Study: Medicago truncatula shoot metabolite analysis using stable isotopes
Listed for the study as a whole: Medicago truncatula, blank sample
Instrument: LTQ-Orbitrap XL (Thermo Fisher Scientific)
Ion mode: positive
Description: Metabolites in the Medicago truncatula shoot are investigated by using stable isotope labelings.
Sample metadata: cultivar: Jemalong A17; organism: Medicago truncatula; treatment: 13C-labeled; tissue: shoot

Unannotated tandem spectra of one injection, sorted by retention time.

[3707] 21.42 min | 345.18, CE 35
Ion m/z = 207.16,208.24,237.26,238.08,256.04,293.38,294.11,302.22,310.03,311.20,312.12,329.21
rel_int = 0.070,0.058,0.101,0.360,0.169,0.053,0.220,0.056,0.092,0.294,1.000,0.137

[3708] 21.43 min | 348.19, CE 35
Ion m/z = 238.32,239.14,257.03,285.08,295.16,303.24,304.31,310.97,312.18,313.07,329.43,330.35,338.82
rel_int = 0.102,0.323,0.184,0.054,0.210,0.148,0.056,0.112,0.340,1.000,0.055,0.144,0.042

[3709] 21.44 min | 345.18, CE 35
Ion m/z = 206.04,207.24,236.11,237.02,254.14,255.08,293.19,301.21,308.86,310.40,311.03,314.25,328.23,336.89
rel_int = 0.168,0.238,0.056,0.377,0.042,0.216,0.243,0.081,0.041,0.250,1.000,0.050,0.150,0.053

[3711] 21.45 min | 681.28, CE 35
Ion m/z = 301.23,319.22,337.12,614.89,631.07,644.71,645.32,649.31,663.22,664.30
rel_int = 0.092,0.165,0.201,0.051,0.150,0.149,0.532,0.052,1.000,0.087

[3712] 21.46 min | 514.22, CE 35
Ion m/z = 482.17,496.31
rel_int = 1.000,0.068

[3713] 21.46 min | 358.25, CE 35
Ion m/z = 109.10,127.09,144.97,146.09,255.12,312.21,313.10,340.27
rel_int = 0.230,0.138,1.000,0.088,0.091,0.152,0.452,0.092

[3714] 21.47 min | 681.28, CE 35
Ion m/z = 301.07,302.28,319.21,320.22,337.07,338.15,631.66,632.30,645.61,646.24,649.38,650.33,664.16,665.34
rel_int = 0.089,0.067,0.075,0.084,0.162,0.106,0.061,0.077,0.165,0.515,0.055,0.130,1.000,0.045

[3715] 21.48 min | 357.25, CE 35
Ion m/z = 109.06,127.11,145.00,146.13,253.91,311.21,311.97,339.21
rel_int = 0.208,0.160,1.000,0.054,0.098,0.135,0.460,0.136

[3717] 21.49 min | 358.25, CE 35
Ion m/z = 109.06,127.06,144.99,146.08,254.06,255.15,311.32,311.96,312.96,339.33
rel_int = 0.218,0.179,1.000,0.072,0.042,0.048,0.061,0.334,0.336,0.044

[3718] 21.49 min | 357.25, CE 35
Ion m/z = 109.12,127.02,144.98,146.06,254.05,311.18,312.08,339.31
rel_int = 0.218,0.142,1.000,0.042,0.067,0.148,0.463,0.097

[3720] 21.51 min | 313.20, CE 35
Ion m/z = 109.21,126.96,144.38,144.99,181.15,198.66,199.31,206.92,236.91,237.96,241.35,242.38,251.23,254.29,255.26,256.48,257.43,267.27,268.27,269.34,270.53,271.31,272.06,277.07,284.16,285.19,289.99,292.40,295.20,296.14,297.06,298.12,299.15,303.71,304.42,313.30
rel_int = 0.166,0.086,0.065,0.449,0.053,0.060,0.064,0.056,0.075,0.048,0.057,0.055,0.120,0.055,0.058,0.103,0.090,0.163,0.113,0.051,0.209,0.185,0.177,0.088,0.125,0.163,0.050,0.139,1.000,0.156,0.066,0.062,0.106,0.197,0.200,0.062

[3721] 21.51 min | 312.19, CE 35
Ion m/z = 109.05,127.05,137.04,144.20,145.11,185.19,217.25,227.11,228.37,237.04,240.41,241.28,249.32,250.25,251.10,255.37,256.32,261.17,265.26,266.37,267.29,268.28,269.32,270.35,271.02,276.19,283.43,284.14,288.76,293.47,294.24,295.37,296.33,297.34,302.94,312.46
rel_int = 0.507,0.298,0.096,1.000,0.812,0.127,0.141,0.116,0.100,0.093,0.129,0.105,0.249,0.094,0.098,0.415,0.187,0.112,0.110,0.213,0.220,0.157,0.194,0.157,0.365,0.147,0.353,0.548,0.169,0.355,0.914,0.180,0.249,0.163,0.342,0.225

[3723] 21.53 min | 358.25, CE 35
Ion m/z = 109.09,127.04,145.00,146.06,311.34,312.07,312.98,339.16,340.21
rel_int = 0.210,0.153,1.000,0.067,0.107,0.323,0.300,0.058,0.047

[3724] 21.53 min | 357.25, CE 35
Ion m/z = 109.07,127.10,145.00,146.11,254.12,310.54,311.23,311.93,339.25
rel_int = 0.238,0.159,1.000,0.054,0.042,0.049,0.087,0.497,0.150

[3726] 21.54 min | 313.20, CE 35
Ion m/z = 109.12,123.14,127.02,145.05,146.03,171.50,181.19,218.27,239.22,250.53,251.35,254.22,255.23,257.25,259.32,267.23,268.25,269.27,270.62,271.39,272.18,276.69,277.42,278.27,283.33,284.77,292.58,295.10,296.34,297.47,298.31,299.33,300.95,301.69,303.56,304.26
rel_int = 0.251,0.055,0.149,0.655,0.067,0.054,0.098,0.069,0.106,0.084,0.089,0.074,0.069,0.115,0.067,0.237,0.080,0.082,0.148,0.225,0.108,0.069,0.110,0.056,0.084,0.148,0.143,1.000,0.219,0.076,0.073,0.070,0.108,0.104,0.123,0.135

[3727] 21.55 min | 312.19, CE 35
Ion m/z = 109.11,114.11,127.12,144.06,144.99,146.00,217.12,239.33,242.22,249.27,249.96,251.09,254.13,255.28,256.12,258.28,260.93,265.39,267.18,268.19,269.19,270.39,271.12,275.75,277.21,280.50,282.90,284.11,291.49,294.05,295.17,297.46,300.21,302.83,303.68,312.31
rel_int = 0.256,0.089,0.221,0.697,0.817,0.087,0.074,0.094,0.076,0.122,0.162,0.092,0.100,0.172,0.167,0.096,0.065,0.094,0.221,0.118,0.115,0.172,0.342,0.086,0.086,0.111,0.230,0.489,0.153,1.000,0.293,0.124,0.122,0.163,0.081,0.247

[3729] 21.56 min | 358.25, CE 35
Ion m/z = 109.20,127.02,145.00,146.13,311.37,312.10,312.96,339.18,340.23,341.14
rel_int = 0.216,0.161,1.000,0.062,0.107,0.328,0.305,0.135,0.085,0.073

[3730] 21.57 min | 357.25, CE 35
Ion m/z = 109.16,127.07,145.00,145.92,254.16,311.42,312.08,321.31,339.21,347.97
rel_int = 0.230,0.160,1.000,0.058,0.046,0.221,0.478,0.041,0.371,0.046

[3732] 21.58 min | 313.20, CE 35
Ion m/z = 109.21,127.06,145.07,181.16,189.16,195.21,199.37,237.09,250.91,251.97,252.92,254.30,255.19,266.28,267.27,268.36,269.18,270.32,271.38,272.29,277.17,281.18,282.29,284.45,285.22,292.01,292.66,295.18,296.18,297.36,298.36,299.58,301.34,303.93,304.80
rel_int = 0.106,0.087,0.321,0.051,0.071,0.044,0.078,0.070,0.278,0.053,0.049,0.051,0.102,0.077,0.094,0.106,0.137,0.135,0.238,0.151,0.105,0.062,0.053,0.101,0.101,0.091,0.065,1.000,0.192,0.064,0.043,0.044,0.197,0.210,0.061

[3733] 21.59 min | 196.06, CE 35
Ion m/z = 138.06,149.08,178.06
rel_int = 0.052,0.049,1.000

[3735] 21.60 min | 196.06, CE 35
Ion m/z = 138.09,149.14,177.06,178.11,179.13
rel_int = 0.204,0.068,0.710,1.000,0.052

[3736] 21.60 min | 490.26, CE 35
Ion m/z = 216.19,217.25,219.49,234.10,235.22,236.10,296.29,303.27,322.39,353.05,355.64,359.68,368.64,370.69,395.62,409.28,412.56,414.44,422.31,426.00,427.22,443.87,444.73,445.43,446.32,453.14,454.27,455.07,458.14,459.24,467.55,471.34,472.13,473.32,474.32,481.03
rel_int = 0.116,0.084,0.053,0.068,0.106,0.063,0.050,0.061,0.054,0.071,0.055,0.052,0.053,0.108,0.095,0.054,0.075,0.073,0.069,0.051,0.062,0.122,0.113,0.431,0.093,0.054,0.125,0.051,0.051,0.058,0.049,0.196,1.000,0.430,0.066,0.283

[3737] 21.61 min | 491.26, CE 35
Ion m/z = 184.30,216.12,217.16,218.12,219.12,235.23,239.19,323.24,325.38,354.24,378.71,385.08,396.27,400.40,401.29,416.73,427.72,428.45,429.37,437.40,440.32,441.04,445.31,446.26,447.31,455.42,456.37,459.34,462.99,465.85,469.45,472.67,473.37,474.80,481.84,482.68
rel_int = 0.108,0.094,0.319,0.170,0.099,0.145,0.089,0.095,0.074,0.075,0.077,0.127,0.078,0.087,0.090,0.084,0.111,0.095,0.136,0.084,0.110,0.130,0.428,0.630,0.213,0.285,0.079,0.132,0.132,0.075,0.128,0.651,1.000,0.522,0.708,0.222

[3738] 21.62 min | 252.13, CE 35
Ion m/z = 196.08,206.41,207.28,208.23,209.13,210.20,211.08,223.25,224.25,228.92,231.42,234.19,235.05,235.92,237.27,242.82,243.46,252.17
rel_int = 1.000,0.045,0.141,0.051,0.080,0.410,0.132,0.179,0.410,0.060,0.071,0.285,0.052,0.044,0.210,0.052,0.040,0.079

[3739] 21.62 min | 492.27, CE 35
Ion m/z = 157.21,171.20,201.21,209.30,218.15,219.18,227.15,236.35,238.42,239.25,276.21,294.35,312.26,351.24,353.31,397.38,398.35,424.23,429.32,431.64,436.41,438.87,445.45,446.33,447.22,448.32,456.24,459.40,460.41,470.50,473.49,474.27,475.37,476.46,482.86,483.54
rel_int = 0.068,0.126,0.058,0.055,0.150,0.080,0.140,0.058,0.073,0.077,0.105,0.153,0.098,0.089,0.104,0.062,0.055,0.096,0.170,0.061,0.081,0.072,0.085,0.153,0.438,0.097,0.208,0.057,0.117,0.073,0.465,1.000,0.142,0.077,0.104,0.086

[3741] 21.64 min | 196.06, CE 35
Ion m/z = 138.07,149.12,177.00,178.02,179.02
rel_int = 0.224,0.060,0.596,1.000,0.072

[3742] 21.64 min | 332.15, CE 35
Ion m/z = 122.00,133.12,175.13,193.12,211.10,296.29,297.17,314.35,315.14
rel_int = 0.105,0.110,0.063,0.304,0.333,0.044,0.051,0.668,1.000

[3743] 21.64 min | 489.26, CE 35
Ion m/z = 200.30,215.33,217.11,218.14,219.24,235.17,236.38,304.19,322.28,366.55,383.96,400.20,409.89,423.56,427.76,429.52,430.22,435.21,437.21,444.48,445.27,446.34,447.27,448.28,455.18,456.29,458.31,459.34,465.30,466.06,472.29,473.18,473.93,481.65,482.40,484.90
rel_int = 0.075,0.072,0.172,0.167,0.088,0.104,0.210,0.064,0.087,0.132,0.129,0.126,0.086,0.160,0.102,0.096,0.067,0.192,0.112,0.106,0.450,0.539,0.223,0.072,0.368,0.067,0.071,0.262,0.073,0.098,0.488,1.000,0.073,0.136,0.140,0.069

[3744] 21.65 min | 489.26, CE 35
Ion m/z = 214.46,216.43,234.32,235.24,236.20,237.13,278.22,281.31,292.17,315.08,322.37,333.24,355.42,365.24,383.33,396.04,423.07,427.21,428.19,435.33,443.32,444.39,445.35,446.40,453.51,454.28,455.17,457.29,458.24,460.19,468.16,471.42,472.29,473.29,480.77,481.46
rel_int = 0.066,0.111,0.057,0.080,0.161,0.140,0.068,0.098,0.062,0.074,0.097,0.163,0.082,0.076,0.058,0.074,0.084,0.237,0.077,0.138,0.085,0.409,0.521,0.244,0.136,0.351,0.069,0.082,0.142,0.082,0.098,0.595,1.000,0.283,0.168,0.101

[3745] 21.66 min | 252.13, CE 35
Ion m/z = 136.13,178.13,182.31,184.59,189.07,193.25,195.22,196.10,205.28,206.27,207.18,208.23,209.15,210.19,211.11,220.20,222.35,223.23,224.31,228.34,229.08,229.71,231.10,234.15,235.18,236.01,237.20,238.49,243.13,252.34
rel_int = 0.055,0.083,0.057,0.040,0.043,0.048,0.110,1.000,0.054,0.086,0.381,0.094,0.084,0.968,0.266,0.056,0.145,0.395,0.893,0.056,0.125,0.046,0.074,0.673,0.144,0.059,0.358,0.078,0.345,0.094

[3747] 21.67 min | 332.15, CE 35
Ion m/z = 121.99,133.10,175.20,193.08,211.09,297.14,314.28,315.09,316.07
rel_int = 0.104,0.108,0.059,0.321,0.346,0.111,0.565,1.000,0.160

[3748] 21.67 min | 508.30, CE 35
Ion m/z = 219.29,421.38,422.32,423.39,447.21,464.25,465.38,466.47,474.76,491.50,492.42,493.28
rel_int = 0.046,0.075,0.056,0.041,0.043,0.089,1.000,0.336,0.040,0.041,0.153,0.077

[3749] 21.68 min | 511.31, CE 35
Ion m/z = 219.29,220.25,221.28,294.24,295.16,296.21,422.39,423.36,448.33,458.19,465.35,466.36,467.45,475.41,476.21,492.54,493.31,494.18
rel_int = 0.044,0.106,0.051,0.042,0.054,0.050,0.092,0.056,0.068,0.050,0.353,1.000,0.290,0.053,0.093,0.086,0.119,0.109

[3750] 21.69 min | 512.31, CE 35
Ion m/z = 295.18,296.20,423.33,424.36,449.41,466.35,467.33,468.38,493.38,494.28
rel_int = 0.060,0.058,0.074,0.077,0.058,0.475,1.000,0.226,0.073,0.109

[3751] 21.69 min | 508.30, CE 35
Ion m/z = 295.25,296.06,420.33,421.37,422.41,446.27,451.36,464.31,465.49,491.39
rel_int = 0.055,0.043,0.072,0.058,0.072,0.065,0.067,1.000,0.378,0.139

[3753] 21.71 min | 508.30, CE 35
Ion m/z = 159.16,175.22,176.22,217.14,218.21,219.29,220.29,221.27,236.33,237.22,238.23,239.26,294.11,295.14,296.15,421.54,422.39,438.22,439.25,448.45,456.18,457.31,463.41,464.41,465.33,466.34,467.44,474.10,475.14,490.39,491.54,492.15,493.21
rel_int = 0.050,0.049,0.057,0.161,0.584,1.000,0.633,0.217,0.107,0.121,0.104,0.042,0.042,0.055,0.054,0.043,0.057,0.089,0.048,0.043,0.274,0.169,0.156,0.280,0.365,0.482,0.146,0.711,0.381,0.045,0.188,0.789,0.433

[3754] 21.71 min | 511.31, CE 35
Ion m/z = 295.15,296.20,422.44,423.34,424.32,448.42,465.43,466.34,467.46,493.36
rel_int = 0.062,0.060,0.082,0.063,0.047,0.055,0.144,1.000,0.327,0.103

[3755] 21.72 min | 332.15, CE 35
Ion m/z = 121.99,133.18,175.16,193.12,211.08,296.28,297.02,314.31,315.15
rel_int = 0.108,0.123,0.065,0.327,0.334,0.050,0.078,0.660,1.000

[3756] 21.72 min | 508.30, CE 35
Ion m/z = 295.21,296.21,420.33,421.43,422.39,446.26,451.42,464.32,465.30,491.44
rel_int = 0.042,0.047,0.053,0.063,0.045,0.074,0.045,1.000,0.370,0.119

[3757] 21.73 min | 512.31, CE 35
Ion m/z = 220.30,221.26,294.14,295.17,296.31,423.33,424.44,449.37,466.39,467.37,468.36,493.40,494.29
rel_int = 0.047,0.046,0.045,0.069,0.048,0.067,0.095,0.079,0.424,1.000,0.236,0.080,0.094
